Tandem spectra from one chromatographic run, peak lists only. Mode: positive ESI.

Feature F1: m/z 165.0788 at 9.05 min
95.0484 (100), 67.0555 (76), 81.0682 (70), 91.0536 (68), 149.0613 (56), 109.1020 (45), 79.0540 (33), 93.0677 (33), 150.0673 (31), 107.0857 (22)

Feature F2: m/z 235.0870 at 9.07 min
175.0761 (100), 187.0762 (46), 160.0516 (43), 115.0533 (14), 143.0513 (12), 188.0820 (10), 144.0631 (8), 172.0535 (8), 176.0758 (7), 161.0603 (6)

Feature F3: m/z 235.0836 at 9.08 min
175.0737 (100), 187.0740 (43), 160.0532 (37), 115.0554 (16), 143.0485 (14), 172.0532 (9), 176.0725 (9), 161.0520 (7), 144.0576 (6), 188.0816 (6)

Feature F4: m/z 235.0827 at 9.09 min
175.0754 (100), 187.0754 (56), 160.0516 (47), 115.0549 (22), 143.0467 (14), 176.0769 (10), 172.0485 (9), 129.0668 (8), 144.0572 (7), 188.0799 (7)

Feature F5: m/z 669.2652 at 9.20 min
149.0965 (100), 311.1450 (27), 137.0568 (16), 167.1085 (13), 327.1455 (12), 293.1399 (11), 341.1370 (11), 291.0982 (10), 325.1410 (9), 323.1349 (7)

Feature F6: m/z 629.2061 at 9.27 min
301.0698 (100), 302.0750 (24), 149.0982 (18), 611.2021 (14), 612.2242 (11), 303.0676 (9), 611.2972 (6)

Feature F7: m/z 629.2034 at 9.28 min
301.0716 (100), 302.0706 (24), 611.2197 (16), 149.0945 (12), 311.1799 (8), 612.2043 (6), 329.1936 (5)

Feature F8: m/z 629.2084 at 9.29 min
301.0700 (100), 302.0713 (22), 611.2022 (20), 149.0943 (13), 612.2122 (12), 612.3187 (7), 512.7903 (6), 471.6950 (6), 271.1284 (4)

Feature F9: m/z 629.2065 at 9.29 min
301.0706 (100), 302.0709 (17), 149.0992 (17), 611.2150 (16), 611.3203 (7), 471.5396 (7), 612.1976 (5), 303.0751 (5)

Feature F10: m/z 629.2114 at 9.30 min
301.0674 (100), 302.0673 (30), 611.1964 (18), 149.0988 (12), 611.2477 (9), 177.0505 (6), 612.1519 (5), 612.2152 (5), 620.8644 (5), 150.0965 (4)

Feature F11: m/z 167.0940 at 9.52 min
93.0695 (100), 91.0548 (46), 79.0546 (46), 121.1004 (45), 105.0696 (28), 77.0393 (24), 149.0974 (23), 111.0802 (20), 131.0845 (19), 81.0714 (13)

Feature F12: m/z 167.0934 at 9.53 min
93.0693 (100), 79.0539 (55), 91.0535 (45), 121.1004 (45), 105.0689 (34), 77.0396 (33), 131.0861 (18), 149.0967 (17), 111.0805 (14), 106.0749 (13)

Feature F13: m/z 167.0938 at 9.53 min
93.0697 (100), 91.0544 (42), 79.0548 (38), 121.1009 (37), 105.0694 (31), 77.0392 (24), 149.0955 (20), 81.0706 (15), 131.0858 (14), 111.0820 (12)

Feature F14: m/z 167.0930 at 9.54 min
93.0694 (100), 91.0551 (37), 121.1016 (31), 77.0380 (29), 79.0538 (28), 149.0986 (20), 105.0706 (20), 111.0810 (13), 81.0696 (13), 119.0859 (10)

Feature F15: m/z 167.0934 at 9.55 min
93.0702 (100), 79.0540 (49), 91.0548 (45), 105.0695 (42), 121.1016 (41), 77.0386 (33), 149.0949 (29), 131.0868 (20), 81.0695 (18), 111.0822 (16)

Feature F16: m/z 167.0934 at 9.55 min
93.0697 (100), 91.0545 (42), 121.1020 (38), 79.0539 (29), 105.0697 (28), 77.0379 (24), 149.0962 (17), 81.0703 (15), 111.0796 (14), 131.0851 (10)

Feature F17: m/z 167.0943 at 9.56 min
93.0699 (100), 79.0540 (57), 91.0534 (53), 121.1026 (47), 105.0697 (35), 77.0392 (29), 111.0799 (18), 149.0963 (17), 81.0677 (17), 131.0865 (14)

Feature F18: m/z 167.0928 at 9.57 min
93.0701 (100), 91.0538 (50), 121.1012 (44), 79.0537 (40), 105.0690 (34), 77.0368 (26), 81.0711 (18), 131.0842 (16), 149.0949 (16), 111.0813 (12)

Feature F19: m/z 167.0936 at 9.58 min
93.0703 (100), 79.0542 (85), 91.0546 (81), 121.1013 (67), 105.0694 (43), 77.0383 (41), 149.0967 (34), 131.0862 (30), 111.0805 (23), 81.0697 (19)

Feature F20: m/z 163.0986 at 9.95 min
107.0495 (100), 79.0553 (12), 77.0370 (11), 89.0390 (5), 108.0511 (4), 135.0816 (3)

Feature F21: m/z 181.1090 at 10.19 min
107.0838 (100), 135.1190 (76), 93.0698 (57), 121.1014 (45), 91.0541 (43), 79.0543 (38), 95.0834 (27), 163.1091 (27), 121.0642 (25), 81.0707 (22)

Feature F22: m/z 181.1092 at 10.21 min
107.0860 (100), 93.0707 (90), 135.1162 (74), 121.1004 (60), 95.0860 (49), 79.0542 (48), 121.0611 (41), 91.0551 (36), 105.0703 (33), 77.0379 (26)

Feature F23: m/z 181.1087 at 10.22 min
107.0855 (100), 135.1155 (59), 93.0693 (58), 79.0540 (42), 91.0564 (39), 95.0877 (32), 121.1007 (29), 105.0691 (25), 139.0727 (22), 163.1131 (19)

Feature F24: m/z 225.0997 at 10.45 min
95.0859 (100), 119.0847 (22), 165.0887 (20), 137.0956 (15), 93.0696 (13), 91.0547 (13), 183.0995 (12), 111.0817 (11), 109.1028 (10), 67.0533 (9)

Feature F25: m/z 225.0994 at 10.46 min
95.0852 (100), 119.0849 (23), 137.0972 (17), 165.0917 (16), 111.0796 (13), 183.1004 (12), 93.0705 (12), 67.0541 (9), 81.0674 (8), 91.0546 (7)

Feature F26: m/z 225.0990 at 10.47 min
95.0850 (100), 119.0864 (16), 137.0971 (15), 165.0911 (14), 111.0801 (11), 93.0690 (11), 91.0541 (10), 95.0483 (9), 183.1011 (8), 79.0532 (8)

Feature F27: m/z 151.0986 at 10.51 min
81.0700 (100), 91.0540 (88), 95.0495 (83), 79.0541 (64), 77.0383 (51), 67.0539 (50), 93.0697 (48), 105.0676 (46), 109.0646 (36), 65.0385 (22)

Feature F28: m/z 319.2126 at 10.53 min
151.1118 (100), 81.0697 (31), 109.1002 (18), 93.0709 (17), 139.1082 (16), 255.2112 (15), 121.1002 (14), 105.0671 (11), 123.1205 (10), 82.0695 (10)

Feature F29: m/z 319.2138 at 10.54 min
151.1107 (100), 81.0695 (31), 93.0721 (30), 109.0993 (23), 139.1124 (20), 107.0834 (17), 159.1180 (15), 109.0617 (15), 133.0995 (14), 121.1025 (13)

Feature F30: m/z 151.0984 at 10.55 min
81.0696 (100), 95.0493 (73), 91.0544 (70), 79.0538 (57), 93.0695 (54), 77.0383 (48), 105.0697 (40), 67.0542 (30), 109.0653 (18), 107.0854 (15)

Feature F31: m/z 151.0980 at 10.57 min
81.0688 (100), 95.0479 (77), 91.0541 (55), 93.0693 (42), 79.0550 (39), 105.0686 (31), 77.0382 (29), 67.0546 (24), 109.0641 (16), 71.0479 (10)

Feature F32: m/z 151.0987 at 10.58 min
81.0707 (100), 91.0545 (76), 95.0503 (73), 79.0539 (71), 93.0699 (62), 77.0390 (48), 105.0682 (42), 67.0538 (24), 109.0634 (22), 71.0493 (18)

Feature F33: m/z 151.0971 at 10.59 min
81.0694 (100), 95.0492 (75), 79.0536 (53), 91.0551 (52), 93.0695 (50), 77.0385 (46), 105.0699 (37), 109.0651 (25), 67.0545 (24), 95.0853 (13)

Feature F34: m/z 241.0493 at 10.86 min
137.0947 (100), 95.0487 (23), 165.0882 (18), 109.0999 (11), 128.0865 (7), 138.1134 (6), 95.0861 (6), 145.0632 (6), 147.1126 (6), 119.0784 (5)

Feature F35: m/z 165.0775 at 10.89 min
95.0487 (100), 67.0536 (93), 109.1007 (61), 81.0693 (50), 79.0542 (43), 91.0551 (39), 149.0601 (25), 77.0375 (22), 105.0707 (20), 107.0842 (19)

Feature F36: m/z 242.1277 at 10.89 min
137.0960 (100), 165.0892 (21), 95.0495 (17), 138.0993 (11), 109.1008 (7)

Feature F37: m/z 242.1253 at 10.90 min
137.0960 (100), 165.0906 (16), 95.0488 (15), 138.1001 (7), 109.1012 (6)

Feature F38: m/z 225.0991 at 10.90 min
137.0959 (100), 95.0493 (26), 109.0999 (19), 95.0874 (12), 165.0943 (11), 67.0521 (9), 107.0863 (8), 138.0998 (7), 81.0689 (5), 93.0690 (5)

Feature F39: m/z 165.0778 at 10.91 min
67.0543 (100), 95.0493 (71), 109.1005 (56), 91.0546 (55), 81.0701 (41), 149.0595 (30), 79.0544 (30), 119.0842 (24), 150.0674 (23), 93.0705 (20)

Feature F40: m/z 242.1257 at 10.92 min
137.0958 (100), 165.0921 (17), 95.0493 (16), 109.1010 (11), 138.0988 (9), 81.0694 (3)

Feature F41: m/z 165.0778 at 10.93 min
67.0539 (100), 109.1010 (58), 95.0488 (57), 91.0543 (45), 81.0696 (44), 149.0601 (31), 79.0541 (25), 150.0668 (19), 93.0696 (18), 119.0873 (16)

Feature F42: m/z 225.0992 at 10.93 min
137.0960 (100), 95.0492 (30), 109.1010 (20), 138.0986 (14), 165.0909 (13), 67.0544 (9), 107.0843 (8), 95.0840 (5), 119.0816 (4), 96.0537 (4)

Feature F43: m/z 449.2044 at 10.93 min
165.0907 (100), 137.0960 (32), 166.0934 (11)

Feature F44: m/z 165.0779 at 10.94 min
67.0541 (100), 95.0489 (69), 109.1011 (57), 91.0540 (50), 81.0695 (48), 79.0538 (26), 149.0596 (25), 150.0667 (23), 119.0861 (21), 93.0699 (18)

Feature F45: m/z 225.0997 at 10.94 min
137.0958 (100), 95.0493 (36), 109.1010 (15), 165.0898 (11), 67.0550 (9), 138.1004 (7), 107.0859 (6), 81.0694 (6), 93.0715 (4), 119.0857 (4)

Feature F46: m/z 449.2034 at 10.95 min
165.0908 (100), 137.0952 (30), 166.0944 (10)

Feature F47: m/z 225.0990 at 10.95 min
137.0958 (100), 95.0491 (34), 109.0999 (17), 165.0881 (17), 67.0539 (10), 138.1006 (9), 96.0529 (5), 95.0858 (5), 93.0696 (5), 119.0853 (4)

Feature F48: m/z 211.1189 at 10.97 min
81.0690 (100), 95.0857 (29), 79.0522 (18), 123.1143 (15), 93.0709 (10), 91.0768 (7), 67.0530 (7), 82.0732 (6), 68.0530 (5), 123.1424 (5)

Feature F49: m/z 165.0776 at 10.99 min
67.0543 (100), 95.0491 (76), 109.1009 (60), 91.0540 (52), 81.0693 (48), 149.0600 (31), 79.0537 (27), 150.0667 (25), 119.0844 (21), 93.0692 (20)

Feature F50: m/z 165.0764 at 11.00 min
67.0542 (100), 95.0490 (75), 109.1010 (57), 91.0540 (49), 81.0693 (49), 149.0590 (33), 79.0536 (30), 150.0674 (26), 119.0850 (21), 93.0687 (19)

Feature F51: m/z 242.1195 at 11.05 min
137.0952 (100), 165.0901 (50), 119.0863 (46), 95.0849 (41), 95.0495 (35), 109.1015 (20), 93.0696 (20), 67.0531 (16), 91.0546 (15), 79.0538 (10)

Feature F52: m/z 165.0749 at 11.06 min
91.0540 (100), 67.0542 (78), 81.0697 (42), 79.0543 (38), 95.0482 (30), 119.0854 (26), 77.0381 (24), 93.0703 (21), 65.0391 (15), 117.0690 (13)

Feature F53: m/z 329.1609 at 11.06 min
165.0907 (100), 119.0862 (23), 166.0898 (14), 123.0543 (5), 93.0675 (5), 79.0528 (4), 178.1142 (4), 174.0479 (4)

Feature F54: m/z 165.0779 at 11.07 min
91.0542 (100), 67.0542 (78), 81.0697 (42), 79.0543 (35), 95.0488 (28), 77.0382 (25), 119.0855 (24), 93.0698 (23), 117.0698 (16), 65.0386 (15)

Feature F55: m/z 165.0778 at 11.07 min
91.0541 (100), 67.0543 (68), 81.0690 (40), 79.0539 (37), 95.0488 (28), 119.0846 (26), 77.0384 (24), 93.0692 (23), 65.0383 (15), 117.0699 (14)

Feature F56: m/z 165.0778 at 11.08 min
91.0538 (100), 67.0539 (76), 81.0697 (37), 79.0538 (29), 77.0384 (22), 93.0696 (22), 119.0856 (21), 95.0492 (21), 65.0382 (15), 117.0703 (15)

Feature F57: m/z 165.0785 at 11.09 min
91.0542 (100), 67.0541 (70), 81.0699 (36), 79.0541 (35), 119.0862 (25), 93.0705 (22), 77.0385 (22), 95.0491 (22), 117.0697 (13), 65.0384 (13)

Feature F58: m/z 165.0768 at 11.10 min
91.0540 (100), 67.0542 (63), 81.0698 (40), 79.0540 (30), 77.0382 (20), 93.0695 (20), 119.0849 (20), 95.0489 (15), 117.0705 (14), 65.0388 (12)

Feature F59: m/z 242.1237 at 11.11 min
119.0848 (100), 137.0963 (99), 165.0907 (81), 95.0849 (71), 95.0500 (56), 93.0695 (41), 109.1004 (35), 91.0537 (31), 67.0545 (28), 147.0803 (21)

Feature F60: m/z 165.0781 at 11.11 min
91.0539 (100), 67.0539 (75), 79.0542 (34), 81.0699 (32), 77.0381 (25), 93.0691 (24), 95.0483 (23), 119.0858 (21), 65.0379 (15), 117.0694 (15)

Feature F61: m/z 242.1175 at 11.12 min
137.0966 (100), 165.0910 (83), 95.0846 (79), 119.0858 (79), 95.0486 (63), 91.0539 (37), 93.0696 (37), 109.1012 (35), 67.0540 (31), 147.0789 (24)

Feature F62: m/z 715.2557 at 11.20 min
137.0583 (100), 175.0753 (87), 205.0836 (75), 235.1003 (49), 697.2639 (41), 217.0847 (25), 698.2758 (24), 679.2466 (17), 649.2435 (16), 297.1144 (14)

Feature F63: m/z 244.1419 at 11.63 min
81.0699 (100), 139.1119 (74), 93.0704 (51), 121.0998 (42), 167.1056 (41), 123.1157 (40), 137.0964 (30), 95.0866 (16), 140.1130 (14), 95.0509 (14)

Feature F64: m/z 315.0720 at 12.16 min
300.0616 (100), 301.0626 (21), 272.0669 (9), 227.0977 (7), 273.0647 (7), 137.0886 (6)

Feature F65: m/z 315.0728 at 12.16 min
300.0604 (100), 301.0702 (19), 272.0670 (10), 272.1118 (7), 199.0844 (6), 93.0736 (5), 255.1285 (5)

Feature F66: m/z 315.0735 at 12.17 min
300.0644 (100), 301.0618 (21), 272.0681 (15), 302.0668 (6), 95.0635 (5)

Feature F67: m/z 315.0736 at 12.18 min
300.0619 (100), 301.0684 (31), 272.0695 (12), 99.0834 (6), 149.0368 (6), 269.1532 (6)

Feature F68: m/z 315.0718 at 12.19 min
300.0614 (100), 272.0708 (17), 301.0627 (14), 302.0960 (6), 99.0760 (5), 255.0654 (5)

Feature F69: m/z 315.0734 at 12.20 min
300.0614 (100), 301.0585 (22), 272.0644 (10), 273.0877 (9), 81.0719 (7), 165.0763 (7), 255.0999 (7), 300.1611 (6), 253.7506 (6)

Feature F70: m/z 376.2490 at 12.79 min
302.1855 (100), 293.1804 (85), 292.1972 (69), 209.1378 (27), 303.2228 (23), 138.0862 (21), 303.1841 (18)

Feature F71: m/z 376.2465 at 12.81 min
302.1836 (100), 292.2047 (57), 293.1908 (41), 209.1323 (29), 303.1845 (14), 358.2486 (14), 294.1887 (13), 275.1767 (10), 218.1393 (9), 219.1268 (8)

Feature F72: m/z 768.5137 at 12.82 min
376.2579 (100), 393.2912 (55), 377.2608 (29), 394.2907 (19), 378.2565 (4)

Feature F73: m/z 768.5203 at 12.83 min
376.2593 (100), 393.2845 (61), 394.2850 (20), 377.2622 (16), 395.2788 (7), 378.2603 (6), 377.3701 (4), 384.9039 (4), 378.3066 (4)

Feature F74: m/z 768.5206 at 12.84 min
376.2566 (100), 393.2841 (59), 394.2842 (22), 377.2613 (20), 395.2793 (5), 378.2749 (3)

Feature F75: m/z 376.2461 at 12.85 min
302.1862 (100), 293.1891 (92), 292.2024 (65), 209.1292 (42), 303.1883 (23), 358.2472 (23), 294.1868 (18), 275.1800 (14), 218.1268 (12), 126.0539 (8)

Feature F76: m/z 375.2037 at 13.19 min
95.0491 (100), 201.1285 (78), 201.1610 (70), 83.0486 (41), 315.1963 (35), 292.2068 (34), 191.1411 (25), 209.1319 (23), 302.1862 (23), 303.1795 (22)

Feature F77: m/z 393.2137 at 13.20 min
376.2594 (100), 377.2622 (23), 201.1245 (12), 219.1366 (11), 297.1703 (11), 191.1416 (10), 95.0499 (8), 133.1026 (8), 67.0553 (7), 220.1325 (7)

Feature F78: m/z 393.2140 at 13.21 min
376.2572 (100), 219.1390 (40), 191.1423 (34), 201.1289 (32), 133.1009 (29), 377.2629 (28), 95.0508 (27), 297.1737 (25), 175.1486 (25), 315.2019 (16)

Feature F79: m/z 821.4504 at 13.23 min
375.2156 (100), 393.2258 (47), 297.1750 (40), 315.1913 (34), 333.2016 (32), 113.0941 (30), 376.2182 (26), 357.2026 (23), 309.1688 (16), 394.2357 (12)

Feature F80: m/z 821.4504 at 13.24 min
375.2184 (100), 297.1750 (54), 393.2269 (51), 315.1906 (35), 376.2215 (30), 113.0948 (22), 333.2192 (20), 394.2276 (17), 309.1696 (17), 357.1979 (15)

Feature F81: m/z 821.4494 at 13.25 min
375.2159 (100), 393.2279 (44), 297.1722 (44), 376.2191 (30), 315.1971 (30), 333.2034 (24), 309.1729 (20), 113.0960 (19), 357.2030 (16), 394.2347 (11)

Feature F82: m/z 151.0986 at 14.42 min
81.0694 (100), 95.0492 (78), 91.0532 (74), 79.0538 (62), 93.0699 (56), 77.0375 (44), 105.0696 (37), 67.0543 (34), 109.0637 (28), 65.0385 (19)

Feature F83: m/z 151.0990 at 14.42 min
81.0696 (100), 95.0492 (84), 79.0544 (49), 91.0544 (47), 77.0386 (43), 93.0696 (42), 105.0705 (32), 67.0532 (30), 109.0632 (20), 71.0485 (15)

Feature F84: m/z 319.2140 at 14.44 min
151.1126 (100), 81.0687 (79), 109.1020 (63), 255.2119 (48), 135.1178 (45), 107.0839 (43), 159.1157 (34), 95.0869 (34), 93.0703 (31), 261.1865 (26)

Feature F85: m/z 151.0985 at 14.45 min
81.0698 (100), 95.0492 (87), 91.0544 (67), 79.0545 (59), 93.0707 (53), 77.0382 (50), 105.0702 (37), 67.0538 (24), 109.0642 (21), 71.0485 (12)

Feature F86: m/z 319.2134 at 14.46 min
151.1126 (100), 81.0696 (50), 255.2089 (34), 109.1024 (34), 107.0868 (33), 93.0711 (30), 95.0849 (28), 173.1334 (27), 243.1730 (26), 215.1791 (26)

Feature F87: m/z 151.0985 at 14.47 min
81.0693 (100), 95.0492 (82), 91.0538 (62), 79.0542 (59), 93.0695 (56), 77.0382 (49), 105.0700 (32), 67.0544 (28), 109.0656 (21), 71.0496 (12)

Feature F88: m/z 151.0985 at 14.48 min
81.0697 (100), 95.0491 (77), 91.0543 (57), 79.0540 (48), 93.0697 (45), 77.0386 (39), 105.0699 (32), 67.0538 (27), 109.0654 (14), 71.0484 (12)

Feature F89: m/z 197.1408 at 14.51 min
81.0698 (100), 95.0855 (51), 79.0541 (18), 137.1314 (16), 67.0554 (12), 69.0694 (10), 109.1000 (8), 82.0747 (7), 96.0911 (4), 77.0377 (3)

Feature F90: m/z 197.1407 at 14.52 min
81.0699 (100), 95.0852 (46), 79.0544 (23), 67.0527 (15), 137.1308 (15), 69.0699 (14), 96.0893 (13), 82.0732 (7), 65.0386 (4), 93.0753 (3)

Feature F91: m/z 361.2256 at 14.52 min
151.1115 (100), 301.2132 (14), 93.0694 (14), 152.1149 (13), 255.2151 (6), 81.0695 (6), 133.1005 (6), 261.1857 (6), 95.0849 (5), 283.2076 (5)

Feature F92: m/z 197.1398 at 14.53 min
81.0695 (100), 95.0852 (58), 137.1318 (17), 79.0545 (14), 69.0692 (14), 67.0549 (9), 82.0768 (4), 96.0875 (3)

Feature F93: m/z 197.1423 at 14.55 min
81.0701 (100), 95.0851 (44), 79.0534 (18), 69.0684 (11), 137.1321 (11), 67.0532 (10), 93.0685 (8), 82.0753 (6), 111.9811 (4)

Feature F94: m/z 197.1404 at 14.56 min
81.0699 (100), 95.0859 (50), 79.0529 (18), 137.1314 (11), 67.0535 (11), 96.0877 (7), 109.0999 (6), 69.0707 (6), 68.0531 (5), 132.9543 (5)

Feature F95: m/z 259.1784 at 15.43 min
83.0854 (100), 97.1000 (21), 69.0716 (15), 84.0867 (7), 55.0571 (5)

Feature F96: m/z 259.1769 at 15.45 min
83.0850 (100), 97.0997 (17), 69.0705 (16), 84.0895 (7), 81.0692 (5)

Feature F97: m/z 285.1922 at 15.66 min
81.0696 (100), 123.1150 (40), 99.0813 (18), 93.0732 (16), 67.0529 (15), 95.0849 (13), 71.0878 (12), 151.1124 (9), 124.1189 (7), 79.0548 (7)

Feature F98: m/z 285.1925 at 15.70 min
81.0703 (100), 123.1161 (58), 95.0848 (21), 71.0869 (18), 93.0695 (15), 99.0811 (14), 67.0546 (12), 133.1012 (11), 95.0528 (10), 124.1221 (6)

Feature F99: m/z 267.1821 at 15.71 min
81.0694 (100), 95.0856 (17), 67.0547 (16), 93.0702 (16), 71.0841 (14), 99.0793 (8), 91.0553 (8), 95.0494 (8), 123.1165 (7), 107.0940 (7)

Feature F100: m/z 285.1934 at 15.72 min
81.0702 (100), 123.1162 (64), 99.0806 (21), 71.0877 (19), 95.0852 (18), 93.0716 (13), 67.0533 (10), 95.0498 (8), 151.1142 (8), 105.0707 (7)

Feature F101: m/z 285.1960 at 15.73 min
81.0690 (100), 123.1169 (53), 71.0849 (31), 99.0808 (26), 95.0852 (19), 151.1095 (13), 67.0531 (10), 109.0674 (9), 93.0691 (8), 79.0551 (7)

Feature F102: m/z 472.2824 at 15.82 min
167.1072 (100), 168.1069 (25), 81.0705 (17), 169.1160 (8), 166.1264 (5), 107.0825 (5)

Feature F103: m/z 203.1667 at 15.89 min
105.0705 (100), 147.1162 (57), 119.0851 (52), 91.0545 (40), 133.1029 (36), 95.0850 (28), 93.0704 (28), 81.0690 (24), 67.0539 (23), 109.1023 (23)

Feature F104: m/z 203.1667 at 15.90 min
105.0702 (100), 119.0856 (72), 147.1174 (62), 91.0554 (51), 81.0700 (38), 133.1020 (33), 109.1017 (25), 79.0538 (23), 93.0716 (22), 95.0857 (21)

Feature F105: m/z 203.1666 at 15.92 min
105.0698 (100), 119.0857 (63), 147.1166 (58), 133.1020 (46), 91.0544 (44), 95.0847 (28), 81.0705 (25), 93.0699 (22), 79.0546 (20), 109.1012 (19)

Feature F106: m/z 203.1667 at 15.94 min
105.0702 (100), 119.0857 (56), 147.1165 (53), 133.1007 (35), 91.0545 (34), 81.0701 (24), 93.0700 (21), 95.0852 (20), 109.1015 (16), 79.0550 (14)

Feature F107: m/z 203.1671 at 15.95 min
105.0703 (100), 119.0863 (53), 147.1178 (50), 133.1015 (41), 91.0544 (40), 81.0699 (25), 95.0860 (23), 93.0700 (18), 107.0860 (16), 67.0536 (16)

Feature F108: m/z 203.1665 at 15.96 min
105.0699 (100), 147.1166 (55), 119.0852 (53), 133.1011 (45), 91.0541 (45), 81.0700 (27), 95.0853 (27), 67.0543 (20), 93.0696 (19), 79.0540 (19)

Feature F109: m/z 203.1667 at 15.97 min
105.0702 (100), 147.1172 (62), 119.0857 (61), 91.0543 (43), 133.1013 (42), 81.0696 (27), 95.0857 (26), 67.0540 (23), 93.0703 (21), 109.1008 (20)

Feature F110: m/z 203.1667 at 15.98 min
105.0697 (100), 119.0857 (60), 147.1167 (55), 91.0544 (45), 133.1010 (39), 95.0866 (25), 81.0692 (24), 109.1017 (22), 93.0703 (20), 79.0543 (17)

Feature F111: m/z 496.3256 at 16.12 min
184.0735 (100), 104.1064 (31), 185.0727 (8), 478.3129 (7), 86.0950 (6), 258.1220 (4), 105.1088 (4), 478.3795 (4)

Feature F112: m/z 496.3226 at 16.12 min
184.0728 (100), 104.1073 (78), 157.1200 (7), 185.0822 (6), 240.0829 (5), 215.1269 (5)

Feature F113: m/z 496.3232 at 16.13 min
184.0729 (100), 104.1060 (88), 478.3316 (8), 86.0953 (8), 105.1025 (6), 313.2638 (6), 185.0767 (6)

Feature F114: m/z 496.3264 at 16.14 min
104.1080 (100), 184.0740 (95), 86.0947 (12), 479.3431 (6), 478.4513 (5), 301.1808 (5)

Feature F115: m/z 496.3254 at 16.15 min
184.0730 (100), 104.1054 (65), 105.1199 (10), 478.3369 (9), 258.1244 (6), 313.2619 (6), 99.0455 (4)

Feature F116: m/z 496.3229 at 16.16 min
184.0742 (100), 104.1074 (82), 185.0761 (10), 105.1137 (7), 258.1172 (6), 86.0995 (6), 313.2834 (5), 478.3338 (5), 166.0689 (4)

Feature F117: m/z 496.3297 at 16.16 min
184.0728 (100), 104.1063 (66), 496.3308 (42), 478.3276 (11), 258.1160 (5), 277.1996 (5), 479.3384 (5), 87.0998 (4), 86.0970 (4)

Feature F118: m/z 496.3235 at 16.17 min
184.0725 (100), 104.1077 (78), 185.0693 (5), 478.3196 (5), 86.0945 (5)

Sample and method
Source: Eremophila densifolia
Mass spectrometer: micrOTOF-Q II
Sample: setting: eremean; material: leaf extract; phylogenetic clade: h3
Study: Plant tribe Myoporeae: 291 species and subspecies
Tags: Eremophila, Scrophulariaceae, Myoporeae, diterpenoid, serrulatane, viscidane
Accession: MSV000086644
